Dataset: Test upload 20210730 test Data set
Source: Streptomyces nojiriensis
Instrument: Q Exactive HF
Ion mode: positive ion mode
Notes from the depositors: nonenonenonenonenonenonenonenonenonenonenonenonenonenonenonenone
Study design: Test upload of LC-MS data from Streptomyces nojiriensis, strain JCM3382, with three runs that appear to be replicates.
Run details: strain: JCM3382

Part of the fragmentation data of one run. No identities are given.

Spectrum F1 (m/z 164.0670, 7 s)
82.014 12
84.960 19
100.025 100
101.025 11
102.022 13
118.035 46
119.036 6
120.033 5
121.958 7
123.040 6
138.055 4
139.982 5
140.030 11
142.967 10

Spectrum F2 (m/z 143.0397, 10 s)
78.998 5
79.019 26
84.960 38
88.024 43
97.008 14
97.029 6
100.025 4
102.013 5
102.971 4
120.024 100
121.966 15
122.019 30

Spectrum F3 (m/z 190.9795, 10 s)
100.025 4
105.963 100
107.960 50
110.009 6
121.966 5
128.019 50
129.021 5
146.030 9
149.018 5
149.953 31
151.950 17
167.963 22
169.960 11

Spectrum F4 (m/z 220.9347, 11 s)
90.977 100
141.959 5
145.134 4
159.969 5
174.985 18
176.981 6
198.001 18
199.997 15
203.143 3
219.174 48

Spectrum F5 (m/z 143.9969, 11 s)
56.966 4
72.082 5
78.998 5
79.018 26
84.960 37
88.024 51
97.008 17
97.029 8
102.013 5
102.971 5
120.024 100
121.966 23
122.019 45

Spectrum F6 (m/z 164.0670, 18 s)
82.014 14
84.960 17
100.025 100
101.025 11
102.022 14
102.970 5
118.035 39
119.036 6
121.958 6
123.040 6
138.055 5
139.982 6
140.030 9
142.967 9

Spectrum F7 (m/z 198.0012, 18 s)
74.097 16
88.969 16
106.992 27
113.964 13
125.003 68
128.951 81
135.945 28
146.961 49
153.956 18
158.003 50
158.961 27
174.985 100
176.013 21
198.001 43

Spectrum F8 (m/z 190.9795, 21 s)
100.025 4
105.963 100
107.960 48
110.009 5
121.966 4
128.019 49
129.020 5
146.030 9
149.018 4
149.953 31
151.950 18
167.963 22
169.960 12

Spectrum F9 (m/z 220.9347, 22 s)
90.977 100
128.107 3
141.959 4
145.134 4
151.018 3
159.969 5
174.985 23
176.981 5
198.001 18
199.997 16
219.174 49

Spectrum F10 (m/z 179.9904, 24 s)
56.966 100
97.992 60
111.969 7
116.002 32
116.965 11
116.973 5
134.012 6
137.987 4
138.986 5
139.981 28
156.998 5
174.985 5
178.123 6
178.159 6

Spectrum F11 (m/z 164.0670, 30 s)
82.014 14
84.960 18
100.025 100
101.025 11
102.022 12
102.971 5
118.035 39
119.036 6
121.958 6
123.040 6
139.982 7
140.030 11
142.967 8
164.070 4

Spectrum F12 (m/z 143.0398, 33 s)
78.998 4
79.019 22
84.960 35
88.024 37
97.008 13
97.029 6
100.025 4
102.013 5
102.971 4
120.024 100
121.966 15
122.019 34

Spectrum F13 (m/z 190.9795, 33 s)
100.025 3
105.963 100
107.960 51
110.009 5
121.966 4
128.019 45
129.020 5
146.030 8
149.018 4
149.953 31
151.950 19
167.963 21
169.960 12

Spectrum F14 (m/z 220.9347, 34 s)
90.977 100
141.959 6
159.969 7
174.985 25
176.981 8
178.122 3
198.001 19
199.997 15
203.143 4
219.174 55

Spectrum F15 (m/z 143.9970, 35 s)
56.966 3
72.082 5
78.998 5
79.019 25
84.960 39
88.024 47
97.008 19
97.029 7
102.013 5
102.971 5
120.024 100
121.966 23
122.019 47

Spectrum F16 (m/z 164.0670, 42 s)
82.014 12
84.960 21
100.025 100
101.025 16
102.022 12
102.971 5
118.035 47
119.036 9
120.033 7
121.958 8
123.040 7
138.055 5
140.030 10
142.967 10

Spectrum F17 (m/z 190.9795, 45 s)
105.963 100
107.960 51
110.009 5
121.966 4
128.019 44
129.020 5
146.030 7
149.018 4
149.953 34
151.950 17
167.963 22
169.960 13

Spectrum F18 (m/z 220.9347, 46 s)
90.977 100
141.958 5
159.969 6
174.985 21
176.981 7
198.001 17
199.997 19
203.143 4
219.174 55

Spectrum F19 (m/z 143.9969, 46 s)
56.966 3
62.930 3
72.082 4
78.998 5
79.018 26
84.960 38
88.024 48
97.008 16
97.029 7
102.013 6
102.971 5
120.024 100
121.966 30
122.019 53

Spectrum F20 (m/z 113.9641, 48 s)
56.966 13
69.071 6
71.030 100
72.029 15
80.035 67
81.034 10
89.002 7
89.006 6
91.002 6
91.058 5
98.007 20
99.006 4
100.025 5
107.013 3

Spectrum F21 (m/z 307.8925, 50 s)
90.977 100
187.053 16
189.052 5
201.005 8
255.882 4
256.879 6
259.122 14
260.146 10
260.886 5
261.138 54
261.883 4
262.140 13
263.135 10
286.933 11

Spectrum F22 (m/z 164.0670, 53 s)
82.014 12
84.960 17
100.025 100
101.025 14
102.022 15
115.954 9
118.035 45
119.036 6
120.033 6
121.958 8
132.957 6
133.965 9
140.030 10
142.967 10

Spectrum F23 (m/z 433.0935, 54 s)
62.983 3
89.060 4
90.977 7
104.993 5
147.003 8
189.014 4
207.024 3
263.061 4
267.045 53
268.048 6
272.065 4
365.105 100
366.109 14
367.111 4

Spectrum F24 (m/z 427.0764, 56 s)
90.977 42
170.997 9
177.007 12
201.007 25
219.018 20
220.935 15
243.017 55
261.028 62
262.033 8
279.038 100
280.043 13
297.050 40
307.033 37
321.049 22

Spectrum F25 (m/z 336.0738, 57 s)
90.977 4
137.021 2
149.018 7
158.043 1
186.039 43
187.041 3
198.094 1
201.019 6
216.105 1
220.972 2
250.981 2
272.076 5
321.050 6
336.073 100

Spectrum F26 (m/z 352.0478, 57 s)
81.071 5
90.977 42
97.029 4
140.069 5
149.018 100
182.034 12
191.039 9
212.112 6
230.122 7
246.032 6
272.066 8
286.934 6
288.929 6
338.796 5

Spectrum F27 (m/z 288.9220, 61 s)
87.978 26
90.977 100
134.033 4
159.027 10
174.039 21
219.017 9
220.934 7
226.894 4
237.028 17
247.013 8
248.901 3
265.023 11

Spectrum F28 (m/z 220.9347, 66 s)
90.977 100
111.969 11
133.037 5
139.963 10
151.018 8
157.974 11
158.972 5
174.985 27
176.981 9
179.079 41
198.001 18
199.997 14
203.143 8
219.174 89

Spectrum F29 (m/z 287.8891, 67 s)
87.978 19
90.977 100
149.019 4
174.039 6
219.018 8
220.934 6
224.928 3
226.894 4
237.028 10
247.013 7
254.889 3
265.023 8

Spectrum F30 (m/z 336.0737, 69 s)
87.977 3
90.977 9
149.018 14
186.039 48
198.095 4
201.020 6
216.105 6
246.887 3
250.982 3
272.867 4
290.879 5
308.915 2
321.051 4
336.073 100

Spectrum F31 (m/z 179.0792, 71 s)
56.966 13
97.992 11
111.968 4
113.964 1
116.002 3
116.972 2
129.979 2
131.974 1
136.075 2
139.963 2
139.988 1
140.068 1
157.974 1
179.079 100

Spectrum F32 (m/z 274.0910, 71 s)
84.960 19
87.977 38
90.977 100
149.019 95
159.028 94
205.039 19
208.955 50
210.950 29
228.961 16
232.928 36
234.951 28
246.945 17
250.938 38
274.090 33

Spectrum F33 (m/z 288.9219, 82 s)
84.960 3
87.977 17
90.977 100
174.039 11
220.935 6
224.928 3
237.909 4
266.912 4
287.176 5

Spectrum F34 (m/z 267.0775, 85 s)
136.062 100
137.066 4
152.057 5
203.079 16
222.085 4
250.166 3
265.149 4
267.077 17

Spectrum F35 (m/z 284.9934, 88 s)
62.982 6
81.070 4
87.978 16
89.060 6
90.977 4
95.086 5
109.102 4
149.018 100
150.022 4
152.057 15

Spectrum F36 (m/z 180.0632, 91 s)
56.966 100
97.992 64
111.969 29
112.967 8
116.002 34
116.973 12
129.979 12
139.964 7
139.982 12
157.974 10
178.085 7
178.108 8
178.159 8
180.063 20

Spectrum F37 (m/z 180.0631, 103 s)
56.966 100
97.992 62
111.969 31
112.967 13
116.002 32
116.966 8
116.973 15
129.979 14
139.964 10
139.982 16
140.951 8
157.974 10
178.159 6
180.064 10

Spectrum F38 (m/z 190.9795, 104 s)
105.963 100
107.960 49
110.009 5
121.966 5
127.989 3
128.019 46
129.020 5
146.030 8
149.018 5
149.953 44
151.950 25
167.963 32
169.960 19

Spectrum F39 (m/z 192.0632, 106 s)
105.963 100
107.960 71
108.961 8
110.009 5
128.019 42
129.020 6
130.017 6
146.030 8
149.953 31
151.950 23
153.127 5
167.963 20
169.960 16
192.063 21

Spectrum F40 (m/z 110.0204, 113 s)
55.055 4
56.966 6
79.018 5
83.050 4
87.005 48
88.005 6
88.024 9
93.058 100
94.061 13
96.010 17
97.010 13
98.008 3
108.081 78

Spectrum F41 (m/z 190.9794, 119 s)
100.025 3
105.963 100
107.960 53
110.009 4
121.966 5
128.019 45
129.020 4
146.030 8
149.018 3
149.953 32
151.950 17
167.963 21
169.960 11

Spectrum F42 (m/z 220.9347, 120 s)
90.977 100
111.969 5
133.008 5
133.037 5
141.959 10
151.018 9
159.969 10
174.985 44
176.981 17
194.991 5
198.001 22
199.997 22
203.143 11
219.174 87

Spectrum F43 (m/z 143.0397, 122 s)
78.998 5
79.018 19
84.960 33
88.024 37
97.008 14
97.029 6
100.025 3
102.013 4
102.971 3
120.024 100
121.966 23
122.019 36

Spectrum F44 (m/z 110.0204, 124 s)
56.966 6
79.018 5
87.005 41
88.005 7
88.024 11
93.058 100
94.061 13
96.010 14
97.010 9
98.008 4
108.081 77

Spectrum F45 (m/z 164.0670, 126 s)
82.014 12
84.960 17
100.025 100
101.025 13
102.022 13
118.035 49
119.036 6
120.033 6
121.958 7
123.040 7
139.982 5
140.030 9
142.967 21
164.070 6

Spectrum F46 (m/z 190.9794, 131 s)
105.963 100
107.960 50
110.009 4
121.966 5
128.019 37
129.020 5
146.030 7
149.953 31
151.950 18
167.963 21
169.960 12

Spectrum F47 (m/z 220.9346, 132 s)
90.977 100
133.037 6
139.963 5
141.959 8
145.134 5
151.018 7
159.969 11
174.985 49
176.981 18
194.991 4
198.001 22
199.996 25
203.143 11
219.174 83

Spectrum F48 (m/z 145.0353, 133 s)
62.930 7
72.082 20
78.998 7
79.019 19
84.960 57
88.024 31
97.008 20
102.013 6
102.971 8
103.956 6
120.024 100
121.966 54
122.019 86
123.964 22

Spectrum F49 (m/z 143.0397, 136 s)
78.998 5
79.019 20
84.960 33
88.024 35
97.008 15
97.029 5
100.025 4
102.013 6
102.971 3
120.024 100
121.966 19
122.019 35

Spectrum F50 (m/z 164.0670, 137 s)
82.014 12
84.960 17
100.025 100
101.025 13
102.022 13
110.060 5
118.035 49
119.036 7
120.033 6
121.958 6
123.040 7
138.055 6
140.030 9
142.967 17

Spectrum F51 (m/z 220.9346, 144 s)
90.977 100
141.959 7
145.133 6
151.018 7
159.969 9
174.985 58
176.980 18
181.903 5
194.991 6
198.001 21
199.997 26
203.143 9
205.158 5
219.174 87

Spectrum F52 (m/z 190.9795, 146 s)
105.963 100
107.960 53
110.009 4
121.966 5
128.019 38
129.020 4
146.030 6
149.953 29
151.018 3
151.950 16
167.963 21
169.960 11

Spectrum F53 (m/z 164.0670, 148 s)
82.014 13
84.960 17
100.025 100
101.025 10
102.022 12
118.035 40
119.036 5
120.033 5
121.958 6
123.040 6
138.054 4
139.982 5
140.029 8
142.967 15

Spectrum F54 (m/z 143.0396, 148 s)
78.998 5
79.019 18
84.960 31
88.024 35
97.008 15
97.029 5
100.025 4
102.013 5
120.024 100
121.966 22
122.019 35

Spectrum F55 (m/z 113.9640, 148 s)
56.966 15
69.071 7
71.030 100
72.029 12
72.938 10
80.035 62
81.034 8
89.002 5
91.002 5
91.058 8
98.008 8
100.025 5
112.051 4
112.112 5

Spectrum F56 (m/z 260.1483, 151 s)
84.960 8
90.977 100
172.953 6
193.987 7
194.944 13
197.128 7
203.082 20
234.953 13
236.917 7
236.950 11
237.908 17
245.092 19
255.918 7
260.148 47

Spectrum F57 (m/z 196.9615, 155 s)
89.060 11
106.992 22
109.959 44
113.964 52
115.964 10
125.003 47
131.974 21
137.060 9
153.949 12
158.003 38
171.959 8
174.985 100
176.013 17
195.088 12

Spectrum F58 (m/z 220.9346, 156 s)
90.977 100
111.969 5
141.958 7
145.133 6
151.019 7
159.969 10
174.985 53
176.981 16
179.118 5
194.991 4
198.001 22
199.996 25
203.143 10
219.174 90

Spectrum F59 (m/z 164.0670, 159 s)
82.014 13
84.960 13
100.025 100
101.025 12
102.022 14
118.035 40
119.036 6
120.081 5
121.958 7
123.040 6
138.055 5
139.982 4
140.030 8
142.967 17

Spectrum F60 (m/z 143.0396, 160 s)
56.966 3
78.998 6
79.019 21
84.960 30
88.024 39
97.008 13
97.029 6
100.025 4
102.014 4
102.971 3
120.024 100
121.966 21
122.019 36

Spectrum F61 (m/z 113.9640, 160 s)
56.966 15
69.071 7
71.030 100
72.029 15
72.938 9
80.035 64
81.034 9
91.002 5
91.058 6
92.000 3
98.008 6
100.025 6
112.051 4
112.112 4

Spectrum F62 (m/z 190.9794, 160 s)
100.025 3
105.963 100
107.960 51
110.009 4
121.966 5
123.965 3
128.019 39
129.020 4
146.030 6
149.018 3
149.953 31
151.950 16
167.963 21
169.960 13

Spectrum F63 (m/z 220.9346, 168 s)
90.977 77
111.968 5
129.139 5
133.037 7
141.958 7
151.018 7
157.974 8
159.969 9
174.985 58
176.981 21
198.001 29
199.997 32
203.144 11
219.174 100

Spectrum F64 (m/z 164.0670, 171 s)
82.014 13
84.960 12
100.025 100
101.025 13
102.022 13
118.035 39
119.036 4
120.033 5
121.958 6
123.040 5
138.055 4
140.030 8
141.051 4
142.967 13

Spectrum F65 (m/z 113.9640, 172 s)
56.966 15
69.071 6
71.030 100
72.029 12
72.938 9
80.035 70
81.034 8
91.002 5
91.058 7
92.000 4
98.008 5
100.025 5
112.051 4
112.112 4

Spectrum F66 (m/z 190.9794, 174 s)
100.025 3
105.963 100
107.960 51
110.009 5
121.966 4
128.019 42
129.020 5
146.030 7
149.019 4
149.953 30
151.950 16
167.963 21
169.960 12

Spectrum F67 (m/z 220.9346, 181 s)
90.977 100
139.964 5
141.958 9
151.018 9
157.974 5
159.969 10
174.985 72
176.980 23
194.991 5
198.001 31
199.997 36
203.144 9
205.159 5
219.174 86

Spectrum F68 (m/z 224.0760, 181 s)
113.964 83
131.974 45
141.959 85
155.974 22
156.997 27
159.969 100
161.969 34
162.007 22
165.055 23
176.981 29
182.902 31
184.969 34
199.044 19
199.997 27

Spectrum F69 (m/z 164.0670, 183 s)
82.014 12
84.960 9
100.025 100
101.025 12
102.022 12
118.035 37
119.036 6
120.033 4
121.958 6
123.040 6
138.055 4
139.982 4
140.030 7
142.967 17

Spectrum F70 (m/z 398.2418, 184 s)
64.978 5
90.977 8
100.987 3
149.019 7
185.058 5
235.004 6
257.127 4
258.966 4
259.144 14
260.148 3
261.138 8
286.937 3
398.242 100

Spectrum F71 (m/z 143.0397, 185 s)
78.998 6
79.018 24
84.960 24
88.024 49
97.008 15
97.029 8
100.025 4
102.013 5
120.024 100
121.966 27
122.019 36

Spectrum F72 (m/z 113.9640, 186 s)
56.966 10
69.071 5
71.030 100
72.029 14
72.938 6
80.035 59
81.034 10
89.040 4
91.002 6
91.058 5
92.000 4
98.008 5
100.025 5
112.112 3

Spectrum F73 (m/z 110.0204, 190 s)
56.966 8
79.019 6
87.005 63
88.005 7
88.024 11
93.058 100
94.061 10
96.010 23
97.010 13
98.008 5
108.081 74

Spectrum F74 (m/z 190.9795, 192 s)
100.025 3
105.963 100
107.960 53
110.009 5
121.966 5
128.019 46
129.020 5
146.030 8
149.018 4
149.953 29
151.950 17
167.963 19
169.960 11

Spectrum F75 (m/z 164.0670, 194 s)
82.014 13
84.960 6
100.025 100
101.025 12
102.022 12
118.035 37
119.036 6
120.033 6
121.958 5
123.040 6
123.955 5
138.055 3
140.030 8
142.967 13

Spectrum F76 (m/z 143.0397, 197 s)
56.966 4
78.998 5
79.019 26
84.960 20
88.024 47
97.008 14
97.029 7
100.025 3
102.013 5
120.024 100
121.966 21
122.019 34

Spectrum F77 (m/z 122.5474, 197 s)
56.966 35
70.013 5
79.019 64
88.024 100
94.066 4
97.029 11

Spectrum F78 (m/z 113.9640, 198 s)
56.966 8
69.071 5
71.030 100
72.029 14
72.938 6
80.035 63
81.034 10
89.040 5
91.002 7
91.058 5
92.000 4
98.008 4
100.025 5
112.112 3

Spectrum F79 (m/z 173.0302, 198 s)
89.940 11
97.008 24
107.951 17
109.959 11
120.024 12
122.019 18
125.961 17
130.008 25
130.966 49
132.004 10
148.018 31
148.977 100
150.014 49
171.149 9

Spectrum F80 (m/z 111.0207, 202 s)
56.966 9
72.938 3
79.019 6
87.005 100
88.005 11
88.024 13
89.002 5
94.061 11
96.010 36
97.010 20
97.029 4
98.007 7
106.015 4
109.084 9

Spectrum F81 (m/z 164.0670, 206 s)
82.014 12
84.960 7
100.025 100
101.026 14
102.022 13
118.035 38
119.036 5
120.033 5
120.081 5
121.958 6
123.040 7
138.055 4
140.030 7
142.967 11

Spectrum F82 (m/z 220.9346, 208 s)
90.977 97
113.964 5
139.963 7
141.959 9
151.018 10
157.974 10
159.969 8
174.985 79
176.981 28
198.001 39
199.997 46
203.143 10
205.159 5
219.174 100

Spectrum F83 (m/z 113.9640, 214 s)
56.966 7
69.071 4
71.030 100
72.029 12
72.938 6
80.035 56
81.034 9
89.040 3
91.002 8
91.058 4
92.000 4
98.008 4
100.025 5
112.112 3

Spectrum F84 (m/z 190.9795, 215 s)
100.025 4
105.963 100
107.960 52
110.009 5
121.966 5
128.019 45
129.020 5
146.030 9
149.019 4
149.953 30
151.950 17
167.963 21
169.960 12

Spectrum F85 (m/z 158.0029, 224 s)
56.966 35
72.081 64
90.977 24
97.008 24
97.992 14
106.992 40
113.964 27
115.964 38
117.960 19
125.003 100
126.128 13
128.951 16
131.974 11
133.975 11

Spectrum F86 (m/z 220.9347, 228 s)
90.977 100
111.969 8
120.081 7
139.963 8
151.018 9
157.974 9
159.969 7
174.985 95
176.981 29
194.991 8
198.001 46
199.997 46
203.143 11
219.174 91

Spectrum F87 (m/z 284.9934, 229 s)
57.071 3
62.983 7
89.060 5
90.977 4
149.019 100
150.022 6
152.057 10
225.160 5
242.186 5
269.128 34

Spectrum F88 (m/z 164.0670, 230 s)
82.014 11
84.960 5
100.025 100
101.025 13
102.022 13
118.035 46
119.036 6
120.033 6
121.958 6
123.040 6
140.030 7
141.051 4
142.967 12
164.070 44

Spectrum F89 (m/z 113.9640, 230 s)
56.966 5
69.071 3
71.030 100
72.029 14
72.938 3
80.035 65
81.034 10
83.038 3
89.040 3
91.002 8
91.058 3
92.000 4
98.008 3
100.025 4

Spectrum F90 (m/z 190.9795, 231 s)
100.025 3
105.963 100
107.960 53
110.009 5
121.966 4
128.019 45
129.020 4
146.030 10
149.018 3
149.953 30
151.950 15
167.963 21
169.960 11

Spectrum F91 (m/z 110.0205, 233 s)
56.966 4
72.938 3
86.007 4
87.005 100
88.005 7
88.024 6
93.058 78
94.061 10
96.010 36
97.010 13
98.008 4
108.081 61
